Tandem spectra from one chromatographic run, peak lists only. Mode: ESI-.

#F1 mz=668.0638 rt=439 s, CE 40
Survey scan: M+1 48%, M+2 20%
201.072 / 44; 202.079 / 100; 203.087 / 100

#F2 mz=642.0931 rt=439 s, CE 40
201.072 / 37; 202.079 / 100; 203.087 / 94

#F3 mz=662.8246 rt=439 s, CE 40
201.071 / 40; 202.079 / 100; 203.087 / 90

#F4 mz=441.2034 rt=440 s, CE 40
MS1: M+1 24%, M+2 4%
201.072 / 43; 202.079 / 100; 203.087 / 83; 441.202 / 46

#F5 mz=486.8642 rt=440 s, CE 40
201.071 / 46; 202.079 / 99; 203.087 / 100

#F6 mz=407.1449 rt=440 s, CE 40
145.099 / 17; 201.072 / 43; 202.079 / 100; 203.087 / 94

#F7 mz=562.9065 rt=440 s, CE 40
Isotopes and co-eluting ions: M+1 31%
201.072 / 39; 202.079 / 100; 203.087 / 78

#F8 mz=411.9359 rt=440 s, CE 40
59.014 / 16; 201.071 / 42; 202.079 / 100; 203.087 / 94; 235.975 / 7

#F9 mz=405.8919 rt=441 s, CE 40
80.965 / 23; 201.071 / 40; 202.079 / 100; 203.087 / 91

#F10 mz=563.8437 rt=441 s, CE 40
201.071 / 39; 202.079 / 97; 203.087 / 100

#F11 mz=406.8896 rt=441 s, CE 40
80.966 / 5; 145.098 / 16; 201.071 / 45; 202.079 / 100; 203.087 / 94

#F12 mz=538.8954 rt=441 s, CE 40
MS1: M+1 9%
201.072 / 42; 202.079 / 100; 203.087 / 90

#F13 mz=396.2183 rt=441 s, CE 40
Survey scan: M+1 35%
201.072 / 47; 202.079 / 100; 203.087 / 88; 396.220 / 23

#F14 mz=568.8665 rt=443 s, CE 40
201.072 / 45; 202.079 / 100; 203.087 / 82

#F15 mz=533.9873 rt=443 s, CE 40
201.071 / 43; 202.079 / 100; 202.103 / 4; 203.087 / 81

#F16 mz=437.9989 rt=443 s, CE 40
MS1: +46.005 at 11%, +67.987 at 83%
201.072 / 43; 202.079 / 100; 203.087 / 96

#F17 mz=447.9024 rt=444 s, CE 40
201.072 / 40; 202.054 / 5; 202.079 / 100; 203.087 / 88; 345.870 / 4

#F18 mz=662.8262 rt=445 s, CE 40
201.072 / 43; 202.079 / 100; 203.087 / 93

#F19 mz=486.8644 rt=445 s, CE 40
201.071 / 43; 202.079 / 100; 203.087 / 93

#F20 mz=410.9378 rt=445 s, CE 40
59.014 / 12; 201.050 / 5; 201.071 / 43; 202.079 / 97; 203.087 / 100; 234.976 / 6

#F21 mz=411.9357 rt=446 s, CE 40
59.014 / 31; 201.071 / 39; 202.079 / 100; 203.087 / 94; 203.111 / 5; 235.974 / 10

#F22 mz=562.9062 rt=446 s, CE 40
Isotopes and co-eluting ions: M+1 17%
75.008 / 4; 201.072 / 42; 202.079 / 100; 203.087 / 96; 313.821 / 5

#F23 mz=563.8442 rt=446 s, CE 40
201.071 / 41; 202.079 / 100; 203.087 / 77

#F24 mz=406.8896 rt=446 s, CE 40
80.965 / 8; 145.099 / 19; 201.071 / 40; 202.079 / 100; 203.087 / 99

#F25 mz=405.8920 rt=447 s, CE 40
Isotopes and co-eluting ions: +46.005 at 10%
80.965 / 36; 201.071 / 49; 202.079 / 100; 203.086 / 85

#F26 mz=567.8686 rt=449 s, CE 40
201.071 / 44; 202.079 / 100; 203.087 / 95; 203.111 / 4

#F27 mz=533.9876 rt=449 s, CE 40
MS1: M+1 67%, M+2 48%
201.071 / 39; 202.079 / 100; 203.087 / 82

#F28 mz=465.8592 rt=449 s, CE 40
201.072 / 41; 202.079 / 100; 203.087 / 81

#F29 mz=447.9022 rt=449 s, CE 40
201.071 / 42; 202.079 / 100; 203.087 / 86

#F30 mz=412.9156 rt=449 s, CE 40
59.014 / 15; 201.071 / 42; 202.079 / 100; 203.087 / 100; 235.977 / 4

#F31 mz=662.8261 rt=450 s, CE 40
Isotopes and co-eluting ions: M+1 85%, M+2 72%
201.071 / 39; 202.079 / 100; 203.087 / 81

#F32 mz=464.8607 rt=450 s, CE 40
201.072 / 40; 202.079 / 100; 203.087 / 93

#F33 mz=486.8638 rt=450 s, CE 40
201.072 / 42; 202.054 / 4; 202.079 / 100; 203.087 / 90

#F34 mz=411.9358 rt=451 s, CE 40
59.014 / 26; 190.968 / 5; 201.071 / 37; 202.079 / 100; 203.087 / 93; 235.974 / 8

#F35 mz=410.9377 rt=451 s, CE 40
59.014 / 8; 201.072 / 38; 202.054 / 5; 202.079 / 100; 203.087 / 88

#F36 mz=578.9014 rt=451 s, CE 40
201.071 / 36; 202.079 / 100; 203.087 / 92

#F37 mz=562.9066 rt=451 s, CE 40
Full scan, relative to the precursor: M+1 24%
201.072 / 39; 202.054 / 4; 202.079 / 97; 203.087 / 100

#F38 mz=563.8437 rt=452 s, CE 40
201.072 / 38; 202.079 / 100; 203.087 / 96

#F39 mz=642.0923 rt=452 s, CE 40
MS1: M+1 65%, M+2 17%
201.072 / 41; 202.079 / 100; 203.087 / 85

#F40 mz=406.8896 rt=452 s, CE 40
80.965 / 6; 145.099 / 5; 201.071 / 48; 202.079 / 100; 203.087 / 91

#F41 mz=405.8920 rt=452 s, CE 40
80.965 / 29; 201.071 / 42; 202.079 / 100; 202.103 / 4; 203.087 / 90

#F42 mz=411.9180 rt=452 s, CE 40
59.014 / 24; 201.072 / 35; 202.079 / 100; 203.087 / 93; 235.975 / 10

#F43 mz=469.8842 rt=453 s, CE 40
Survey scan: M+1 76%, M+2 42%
201.072 / 41; 202.079 / 100; 203.087 / 91

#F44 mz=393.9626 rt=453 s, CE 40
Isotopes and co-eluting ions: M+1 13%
59.014 / 7; 201.071 / 48; 202.079 / 100; 203.087 / 100; 217.004 / 8

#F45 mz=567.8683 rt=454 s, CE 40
201.071 / 40; 202.079 / 100; 203.087 / 97

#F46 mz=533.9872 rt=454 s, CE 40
201.071 / 41; 202.079 / 100; 203.087 / 94

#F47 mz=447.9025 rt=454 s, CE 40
201.072 / 39; 202.079 / 100; 202.103 / 4; 203.087 / 81

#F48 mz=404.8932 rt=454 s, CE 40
80.965 / 27; 201.071 / 40; 202.079 / 100; 203.087 / 94

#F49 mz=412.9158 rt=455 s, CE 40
59.014 / 21; 191.965 / 4; 201.071 / 38; 202.079 / 100; 203.087 / 94; 235.975 / 4; 253.966 / 5

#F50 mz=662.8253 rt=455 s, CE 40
201.071 / 36; 202.079 / 97; 203.087 / 100

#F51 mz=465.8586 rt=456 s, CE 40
201.072 / 35; 202.054 / 4; 202.079 / 100; 203.087 / 92

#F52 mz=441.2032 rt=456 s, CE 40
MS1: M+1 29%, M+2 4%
201.071 / 40; 202.079 / 100; 203.086 / 91; 441.202 / 52

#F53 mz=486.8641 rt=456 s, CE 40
201.071 / 41; 202.079 / 100; 203.087 / 95

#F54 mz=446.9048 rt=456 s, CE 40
166.932 / 5; 201.072 / 44; 202.079 / 100; 203.087 / 88

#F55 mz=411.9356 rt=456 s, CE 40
59.014 / 21; 201.071 / 39; 202.079 / 100; 203.087 / 85; 235.975 / 9

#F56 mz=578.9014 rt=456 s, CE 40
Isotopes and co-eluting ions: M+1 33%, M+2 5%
201.071 / 43; 202.079 / 100; 203.087 / 91

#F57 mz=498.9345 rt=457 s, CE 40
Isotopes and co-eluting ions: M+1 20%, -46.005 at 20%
201.072 / 40; 202.079 / 100; 203.087 / 94

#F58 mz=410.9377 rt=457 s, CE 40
59.014 / 11; 201.072 / 41; 202.079 / 100; 203.087 / 93

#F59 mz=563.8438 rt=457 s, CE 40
201.072 / 43; 202.079 / 95; 203.087 / 100

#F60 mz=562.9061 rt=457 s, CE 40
201.072 / 39; 202.054 / 5; 202.079 / 100; 203.087 / 86

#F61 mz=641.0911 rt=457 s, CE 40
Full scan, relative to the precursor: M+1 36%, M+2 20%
201.072 / 38; 202.079 / 100; 203.087 / 98

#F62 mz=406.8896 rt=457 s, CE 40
201.071 / 40; 202.079 / 100; 203.087 / 89

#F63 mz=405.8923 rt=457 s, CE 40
80.965 / 20; 201.072 / 42; 202.079 / 100; 203.087 / 92

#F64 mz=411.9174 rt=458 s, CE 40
59.014 / 25; 190.968 / 5; 201.071 / 38; 202.079 / 100; 203.087 / 89; 235.975 / 11

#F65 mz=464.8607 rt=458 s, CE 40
201.071 / 43; 202.079 / 100; 203.087 / 91

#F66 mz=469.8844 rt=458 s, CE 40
201.071 / 48; 202.079 / 100; 203.087 / 91

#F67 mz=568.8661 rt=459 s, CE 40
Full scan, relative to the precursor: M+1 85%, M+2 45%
201.071 / 37; 202.079 / 100; 203.087 / 94

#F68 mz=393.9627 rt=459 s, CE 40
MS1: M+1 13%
59.014 / 8; 201.071 / 41; 202.079 / 100; 203.087 / 85; 217.004 / 7

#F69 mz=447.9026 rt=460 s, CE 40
201.071 / 35; 202.079 / 100; 203.087 / 94; 301.881 / 4

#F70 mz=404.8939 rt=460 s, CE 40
80.965 / 20; 201.071 / 38; 202.079 / 100; 203.087 / 98

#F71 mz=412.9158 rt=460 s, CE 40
59.014 / 16; 201.072 / 40; 202.053 / 4; 202.079 / 100; 203.087 / 94; 235.975 / 6

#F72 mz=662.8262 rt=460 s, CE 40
201.071 / 38; 202.079 / 100; 203.087 / 95

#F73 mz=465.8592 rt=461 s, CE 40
201.071 / 40; 202.079 / 100; 203.087 / 82

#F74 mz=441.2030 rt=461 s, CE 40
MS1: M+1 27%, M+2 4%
201.072 / 46; 202.079 / 100; 203.087 / 96; 254.156 / 6; 441.202 / 53

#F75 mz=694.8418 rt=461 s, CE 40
201.071 / 38; 202.079 / 100; 203.087 / 88

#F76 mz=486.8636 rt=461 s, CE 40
201.072 / 43; 202.079 / 100; 203.087 / 95

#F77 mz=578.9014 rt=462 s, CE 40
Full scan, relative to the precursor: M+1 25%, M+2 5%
201.072 / 35; 202.079 / 100; 203.087 / 91; 313.820 / 4; 480.923 / 4; 578.899 / 7

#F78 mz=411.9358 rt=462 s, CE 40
59.014 / 29; 190.969 / 4; 201.072 / 41; 202.079 / 100; 203.087 / 94; 235.975 / 10

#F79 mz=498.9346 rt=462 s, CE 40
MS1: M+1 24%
59.014 / 5; 201.072 / 37; 202.079 / 100; 203.087 / 96; 498.934 / 6

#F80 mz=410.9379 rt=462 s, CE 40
59.014 / 8; 201.071 / 36; 202.079 / 100; 203.087 / 98; 234.978 / 5

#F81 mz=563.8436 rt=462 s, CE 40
201.072 / 41; 202.079 / 100; 203.087 / 98; 346.869 / 4; 480.826 / 4

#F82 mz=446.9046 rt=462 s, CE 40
166.932 / 5; 201.071 / 42; 202.079 / 100; 203.087 / 85

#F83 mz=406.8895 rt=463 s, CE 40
80.966 / 5; 201.071 / 39; 202.079 / 100; 203.087 / 94

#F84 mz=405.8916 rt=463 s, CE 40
80.965 / 22; 201.071 / 35; 202.079 / 100; 203.087 / 80

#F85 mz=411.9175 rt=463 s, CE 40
59.014 / 26; 190.968 / 6; 201.072 / 36; 202.079 / 100; 203.087 / 88; 235.976 / 11

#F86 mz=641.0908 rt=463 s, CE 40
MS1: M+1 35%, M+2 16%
201.071 / 46; 202.079 / 100; 203.087 / 91

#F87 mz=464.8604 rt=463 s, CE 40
201.071 / 35; 202.079 / 100; 203.087 / 88; 229.885 / 5

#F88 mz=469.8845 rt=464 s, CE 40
201.071 / 38; 202.079 / 100; 203.087 / 91

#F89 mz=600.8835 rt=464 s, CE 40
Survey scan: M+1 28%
201.071 / 35; 202.079 / 100; 203.087 / 98

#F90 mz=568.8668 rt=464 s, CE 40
201.071 / 31; 202.079 / 100; 203.087 / 81

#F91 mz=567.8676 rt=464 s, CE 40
201.071 / 43; 202.079 / 100; 203.087 / 86

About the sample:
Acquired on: Thermo Orbitrap Exploris 120
Run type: pooled QC
Run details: material: Colon; chromatography: HILIC; Premier ZHILIC column (2.1 × 100 mm, 1.7 μm)
Data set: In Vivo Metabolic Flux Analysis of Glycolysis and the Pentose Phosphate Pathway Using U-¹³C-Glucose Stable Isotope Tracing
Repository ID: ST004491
